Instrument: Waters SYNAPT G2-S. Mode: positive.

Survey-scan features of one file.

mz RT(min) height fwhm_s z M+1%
381.191 10.38 2.7e2 8 - -
230.886 10.38 2.7e2 2 - -
215.885 10.38 2.6e2 7 - -
305.175 10.38 2.4e2 3 - -
231.172 10.38 3.4e2 5 - -
190.929 10.38 3.0e2 2 - -
171.132 10.39 5.6e2 5 1 22
209.055 10.39 3.1e2 5 - -
317.051 10.39 2.8e2 4 - -
514.370 10.41 2.8e2 8 - -
349.993 10.41 2.5e2 4 - -
233.148 10.41 2.4e2 5 - -
414.221 10.42 6.2e2 3 - -
558.399 10.42 4.6e2 4 - -
275.162 10.42 3.0e2 4 - -
366.964 10.42 2.7e2 5 - -
419.179 10.43 4.0e2 8 - -
619.219 10.43 4.6e2 3 - -
635.194 10.44 5.5e2 2 - -
249.182 10.44 5.1e2 9 - -
141.952 10.44 3.4e2 5 - -
364.968 10.44 3.3e2 3 - -
318.300 10.44 3.2e2 3 - -
331.003 10.44 3.2e2 7 - -
764.379 10.44 3.2e2 7 - -
137.957 10.45 3.7e2 17 - -
179.102 10.45 3.6e2 4 - -
235.164 10.45 3.2e2 9 - -
729.336 10.45 2.8e2 4 1 57
411.149 10.45 2.5e2 7 - -
645.419 10.45 4.0e2 4 - -
277.176 10.45 3.5e2 5 - -
616.479 10.45 2.6e2 7 - -
317.137 10.46 5.3e2 3 - -
289.177 10.46 4.7e2 5 - -
351.992 10.46 4.1e2 4 - -
251.160 10.46 3.1e2 11 - -
221.148 10.46 2.9e2 13 - -
163.142 10.46 2.6e2 3 - -
667.935 10.46 2.8e2 3 - -
315.179 10.46 2.7e2 5 - -
289.218 10.49 4.0e2 5 - -
212.196 10.49 3.2e2 3 - -
236.165 10.49 2.9e2 5 - -
219.171 10.49 2.4e2 12 - -
345.201 10.50 3.0e2 4 - -
535.342 10.50 2.9e2 2 - -
171.113 10.50 2.7e2 6 - -
371.188 10.50 2.6e2 8 - -
135.074 10.50 2.4e2 3 - -
303.157 10.51 3.5e2 5 - -
352.255 10.51 3.1e2 17 - -
579.876 10.51 4.0e2 2 - -
413.143 10.51 3.3e2 9 - -
181.103 10.51 2.6e2 1 - -
785.309 10.51 6.3e2 2 - -
476.174 10.51 5.0e2 1 - -
289.222 10.51 3.3e2 3 - -
361.181 10.51 3.3e2 3 - -
293.208 10.51 2.9e2 3 - -
119.079 10.51 2.6e2 3 - -
179.059 10.51 2.5e2 5 - -
218.150 10.51 2.5e2 14 - -
313.201 10.51 2.4e2 3 - -
345.205 10.52 5.7e2 3 - -
535.348 10.53 4.2e2 3 - -
338.343 10.53 3.8e2 9 - -
158.148 10.53 2.4e2 3 - -
239.089 10.53 5.3e2 2 - -
413.139 10.54 3.1e2 3 - -
395.172 10.54 2.7e2 10 - -
381.182 10.54 2.6e2 4 - -
187.142 10.54 2.6e2 3 - -
199.175 10.54 2.4e2 10 - -
271.186 10.54 2.4e2 2 - -
105.026 10.54 3.1e2 3 - -
313.235 10.54 2.7e2 4 - -
233.074 10.55 3.0e2 8 - -
271.261 10.55 2.7e2 5 - -
397.167 10.55 5.4e2 7 - -
214.249 10.55 5.2e2 4 - -
667.937 10.55 3.5e2 3 - -
272.295 10.55 2.5e2 3 - -
553.196 10.55 5.2e2 3 - -
250.175 10.56 4.5e2 1 - -
413.272 10.56 4.3e2 7 - -
785.299 10.56 4.1e2 1 - -
358.175 10.56 3.0e2 2 - -
196.056 10.56 2.5e2 4 - -
233.149 10.56 2.4e2 4 - -
323.147 10.56 3.0e2 3 - -
667.439 10.56 2.9e2 6 2 90
293.108 10.56 2.9e2 8 - -
739.260 10.56 2.8e2 2 - -
216.118 10.56 2.7e2 3 - -
77.031 10.56 2.6e2 3 - -
308.208 10.56 2.5e2 3 - -
265.176 10.56 3.5e2 1 - -
181.103 10.56 2.6e2 2 - -
554.199 10.56 2.3e2 3 - -
537.223 10.57 4.0e2 5 - -
623.904 10.57 5.1e2 3 2 45
137.035 10.57 2.5e2 1 - -
101.993 10.58 6.2e2 4 - -
373.189 10.58 2.7e2 4 - -
311.184 10.58 3.8e2 4 - -
197.123 10.58 2.9e2 5 - -
603.870 10.58 2.7e2 3 2 42
278.095 10.58 6.4e2 3 - -
755.232 10.58 5.4e2 2 - -
200.141 10.58 5.1e2 1 - -
349.106 10.58 4.9e2 3 - -
289.217 10.58 4.5e2 8 - -
645.916 10.58 3.5e2 2 - -
379.222 10.59 4.7e2 4 - -
548.847 10.59 4.5e2 3 - -
570.862 10.59 2.8e2 3 - -
357.240 10.59 2.4e2 3 - -
327.229 10.59 2.7e2 3 - -
558.366 10.60 3.5e2 4 - -
326.217 10.60 3.1e2 3 - -
181.116 10.60 2.4e2 3 - -
537.824 10.60 3.5e2 2 - -
117.952 10.60 3.1e2 2 - -
343.076 10.60 2.8e2 5 - -
301.178 10.60 2.5e2 7 - -
601.896 10.60 5.0e2 2 - -
843.428 10.60 4.6e2 1 1 27
365.081 10.60 4.3e2 4 - -
236.165 10.60 3.6e2 3 - -
316.321 10.60 2.5e2 4 - -
122.957 10.61 4.8e2 3 - -
105.062 10.61 4.1e2 5 - -
372.314 10.61 3.2e2 1 - -
559.844 10.61 3.1e2 2 - -
526.835 10.61 2.8e2 4 - -
567.827 10.61 2.4e2 4 - -
365.205 10.62 2.9e2 3 - -
284.235 10.62 2.9e2 4 - -
307.188 10.62 2.5e2 2 - -
235.163 10.62 5.6e2 3 - -
508.215 10.62 4.1e2 3 - -
381.186 10.62 3.3e2 3 - -
327.196 10.62 3.1e2 4 - -
221.148 10.62 2.5e2 5 - -
253.176 10.63 2.7e2 5 - -
504.817 10.63 2.6e2 3 - -
263.159 10.64 2.4e2 7 - -
191.138 10.64 6.1e2 4 - -
243.882 10.64 4.3e2 6 - -
213.884 10.64 3.7e2 4 - -
307.247 10.64 3.0e2 4 - -
379.226 10.64 2.5e2 4 - -
513.332 10.64 6.1e2 4 2 69
194.112 10.64 5.6e2 4 - -
273.165 10.64 5.4e2 9 - -
245.073 10.64 3.1e2 3 - -
783.290 10.64 2.9e2 4 - -
502.256 10.65 2.7e2 4 - -
191.100 10.65 2.5e2 3 - -
345.207 10.65 4.8e2 5 - -
72.929 10.65 4.5e2 7 - -
189.159 10.65 4.3e2 2 - -
137.957 10.65 4.0e2 3 - -
371.189 10.65 2.7e2 4 - -
279.231 10.65 2.4e2 4 - -
235.166 10.66 5.9e2 5 - -
284.294 10.66 2.8e2 5 - -
351.178 10.66 2.7e2 2 - -
186.179 10.66 2.4e2 3 - -
213.107 10.66 2.8e2 6 - -
215.886 10.66 2.7e2 8 - -
315.121 10.66 2.6e2 4 - -
303.120 10.66 4.8e2 3 - -
413.142 10.66 3.7e2 2 - -
133.094 10.66 3.2e2 7 - -
502.250 10.66 2.7e2 1 - -
832.536 10.66 2.4e2 4 - -
228.265 10.67 6.2e2 5 - -
137.981 10.67 4.9e2 10 - -
447.286 10.67 2.8e2 2 - -
453.175 10.67 2.7e2 4 - -
323.182 10.67 4.2e2 2 - -
293.108 10.67 2.6e2 6 - -
269.264 10.69 4.1e2 3 - -
291.195 10.69 2.8e2 5 - -
339.161 10.69 3.6e2 4 - -
255.228 10.69 3.4e2 6 - -
267.193 10.69 2.7e2 4 - -
261.110 10.70 3.3e2 4 - -
267.154 10.71 5.9e2 3 - -
284.235 10.71 3.6e2 4 - -
335.217 10.71 2.7e2 4 - -
313.238 10.71 5.2e2 4 - -
289.216 10.71 3.9e2 5 - -
170.091 10.71 2.5e2 10 - -
241.880 10.72 6.4e2 8 - -
289.220 10.72 4.0e2 5 - -
250.174 10.72 3.7e2 8 - -
295.186 10.72 2.4e2 5 - -
259.166 10.75 3.5e2 3 - -
293.112 10.75 2.7e2 4 - -
253.176 10.75 2.4e2 5 - -
251.161 10.76 2.8e2 6 - -
242.281 10.76 2.9e2 6 - -
135.074 10.76 2.9e2 5 - -
199.175 10.77 2.6e2 8 - -
135.110 10.77 4.7e2 4 - -
183.077 10.77 2.4e2 2 - -
395.171 10.77 3.1e2 2 - -
183.073 10.77 3.0e2 2 - -
191.175 10.78 6.3e2 6 - -
235.164 10.78 4.2e2 2 - -
153.121 10.78 3.0e2 5 - -
218.149 10.78 3.0e2 1 - -
144.975 10.78 2.9e2 6 - -
165.985 10.78 3.7e2 1 - -
121.094 10.78 2.8e2 11 - -
277.177 10.79 3.1e2 3 - -
381.185 10.79 2.7e2 2 - -
158.090 10.79 2.5e2 12 - -
182.958 10.79 2.4e2 1 - -
261.107 10.79 5.1e2 8 - -
476.179 10.79 2.7e2 2 - -
105.026 10.79 2.6e2 4 - -
156.037 10.80 2.6e2 2 - -
413.145 10.80 4.2e2 7 - -
289.219 10.80 3.9e2 2 - -
149.017 10.80 3.8e2 6 - -
344.319 10.81 3.6e2 1 - -
156.884 10.81 3.3e2 6 - -
398.171 10.81 2.9e2 2 - -
293.172 10.81 2.7e2 3 - -
371.188 10.81 3.9e2 20 - -
257.097 10.81 3.4e2 5 - -
279.194 10.81 2.4e2 3 - -
335.221 10.81 2.4e2 5 - -
415.129 10.82 5.5e2 6 - -
254.082 10.82 4.5e2 4 - -
301.100 10.82 4.3e2 2 - -
284.294 10.82 3.1e2 3 - -
355.208 10.82 2.7e2 2 - -
255.228 10.82 2.7e2 3 - -
214.122 10.82 2.6e2 1 - -
333.184 10.82 2.4e2 1 - -
344.316 10.82 3.7e2 2 - -
247.076 10.82 3.1e2 3 - -
122.957 10.82 2.4e2 4 - -
173.148 10.83 2.7e2 4 - -
207.169 10.83 2.4e2 7 - -
343.337 10.83 3.6e2 3 - -
99.505 10.83 2.7e2 2 - -
209.149 10.84 3.7e2 3 - -
282.277 10.84 3.4e2 2 - -
102.947 10.84 3.2e2 7 - -
158.090 10.84 2.6e2 8 - -
218.151 10.85 2.7e2 6 - -
256.082 10.85 5.4e2 4 - -
258.076 10.85 3.0e2 3 - -
123.110 10.85 3.0e2 4 - -
197.079 10.85 2.7e2 4 - -
365.210 10.86 4.4e2 5 - -
219.170 10.86 4.3e2 3 - -
325.214 10.86 4.2e2 4 - -
413.138 10.86 3.6e2 2 - -
769.331 10.86 2.9e2 4 - -
284.236 10.87 3.6e2 4 - -
365.204 10.87 2.5e2 4 - -
198.181 10.88 5.5e2 3 - -
243.882 10.89 4.1e2 5 - -
355.212 10.89 3.4e2 6 - -
413.276 10.89 3.3e2 2 - -
170.090 10.89 2.5e2 4 - -
236.165 10.89 3.9e2 5 - -
351.276 10.89 3.2e2 4 - -
165.985 10.89 3.1e2 4 - -
258.277 10.89 2.9e2 12 - -
107.078 10.89 2.7e2 22 - -
247.166 10.89 2.6e2 4 - -
89.052 10.89 2.5e2 3 - -
84.952 10.89 4.7e2 20 - -
200.141 10.89 3.9e2 9 - -
350.253 10.89 3.2e2 2 - -
354.214 10.89 2.5e2 4 - -
309.147 10.90 2.6e2 16 - -
338.343 10.90 5.5e2 13 - -
149.126 10.90 4.9e2 3 - -
253.213 10.90 4.7e2 3 - -
163.033 10.90 4.4e2 2 - -
151.090 10.90 3.1e2 5 - -
358.174 10.90 3.0e2 4 - -
265.175 10.90 2.9e2 4 - -
135.110 10.91 5.9e2 9 - -
507.236 10.91 4.0e2 2 - -
214.251 10.91 3.7e2 1 - -
311.186 10.91 3.1e2 7 - -
167.138 10.91 2.8e2 9 - -
230.117 10.91 5.0e2 2 - -
133.079 10.91 3.1e2 4 - -
302.079 10.91 2.6e2 8 - -
249.181 10.91 5.5e2 5 - -
310.235 10.91 4.4e2 2 - -
327.212 10.91 4.3e2 2 - -
294.210 10.91 3.7e2 2 - -
221.148 10.91 3.4e2 1 - -
317.049 10.91 3.3e2 3 - -
93.062 10.91 2.6e2 3 - -
476.179 10.91 2.5e2 7 - -
325.217 10.92 4.1e2 3 - -
345.205 10.92 4.0e2 3 - -
194.112 10.92 3.9e2 3 - -
395.211 10.92 3.6e2 2 - -
839.322 10.92 2.4e2 7 - -
241.884 10.92 4.5e2 2 - -
325.323 10.92 3.5e2 2 - -
413.145 10.92 2.9e2 1 - -
339.160 10.93 4.3e2 9 - -
235.165 10.93 5.9e2 4 - -
119.078 10.93 3.3e2 8 - -
241.880 10.94 5.5e2 2 - -
288.252 10.94 4.5e2 4 - -
225.087 10.94 4.0e2 5 - -
281.100 10.94 3.3e2 2 - -
523.206 10.94 6.0e2 6 - -
291.136 10.94 4.5e2 1 - -
250.177 10.94 4.3e2 5 - -
192.153 10.94 4.2e2 4 - -
413.140 10.94 5.0e2 6 1 36
341.199 10.94 3.9e2 3 - -
350.256 10.94 3.5e2 10 - -
284.293 10.94 3.4e2 7 - -
785.310 10.94 2.7e2 3 - -
253.119 10.94 2.6e2 3 - -
121.094 10.95 2.6e2 7 - -
354.216 10.95 3.7e2 6 - -
373.186 10.95 3.6e2 4 - -
227.196 10.95 2.4e2 4 - -
253.214 10.96 6.4e2 2 - -
413.272 10.96 3.9e2 2 - -
286.097 10.96 3.3e2 9 - -
193.153 10.96 3.1e2 1 - -
309.152 10.96 2.8e2 5 - -
398.170 10.96 2.6e2 6 - -
517.258 10.97 3.5e2 6 - -
237.144 10.97 2.8e2 10 - -
381.266 10.97 5.0e2 10 - -
827.322 10.97 4.4e2 3 - -
397.239 10.97 4.0e2 9 - -
183.108 10.97 3.4e2 10 - -
117.952 10.97 3.4e2 5 - -
397.164 10.98 5.2e2 4 - -
284.235 10.98 4.7e2 6 - -
766.346 10.98 3.1e2 5 - -
273.167 11.00 6.0e2 4 - -
239.159 11.00 3.8e2 4 - -
329.241 11.00 3.4e2 4 - -
289.218 11.00 3.4e2 7 - -
277.214 11.00 2.8e2 7 - -
131.078 11.00 2.6e2 5 - -
388.347 11.00 2.6e2 3 - -
219.170 11.02 2.8e2 9 - -
377.168 11.02 2.7e2 7 - -
314.284 11.02 2.5e2 4 - -
395.212 11.02 5.8e2 6 - -
341.197 11.02 5.2e2 8 - -
321.130 11.02 3.4e2 4 - -
77.030 11.02 2.7e2 9 - -
270.100 11.02 2.5e2 10 - -
229.140 11.02 5.6e2 3 - -
379.224 11.02 5.1e2 6 - -
133.057 11.02 3.9e2 6 - -
218.149 11.05 2.6e2 3 - -
453.217 11.06 3.4e2 4 - -
99.959 11.06 3.2e2 2 - -
582.272 11.06 2.7e2 3 - -
279.231 11.06 2.7e2 12 - -
365.196 11.07 4.4e2 5 - -
395.200 11.07 3.5e2 2 - -
381.172 11.07 3.0e2 4 - -
339.249 11.07 2.6e2 3 - -
244.224 11.07 6.3e2 3 - -
396.216 11.07 4.0e2 2 - -
323.163 11.07 3.4e2 4 - -
339.180 11.07 3.3e2 3 - -
135.074 11.07 2.4e2 4 - -
200.140 11.07 3.3e2 4 - -
645.208 11.07 3.2e2 4 - -
341.354 11.07 2.6e2 2 - -
576.316 11.08 4.6e2 5 - -
214.249 11.08 4.5e2 3 - -
251.198 11.08 2.9e2 7 - -
289.177 11.08 2.6e2 4 - -
189.159 11.08 2.5e2 5 - -
245.225 11.08 2.5e2 3 - -
330.337 11.08 2.3e2 4 - -
229.137 11.08 4.9e2 5 1 20
126.953 11.08 3.2e2 9 - -
237.181 11.08 3.2e2 3 - -
119.078 11.08 2.4e2 3 - -
365.205 11.09 4.0e2 3 - -
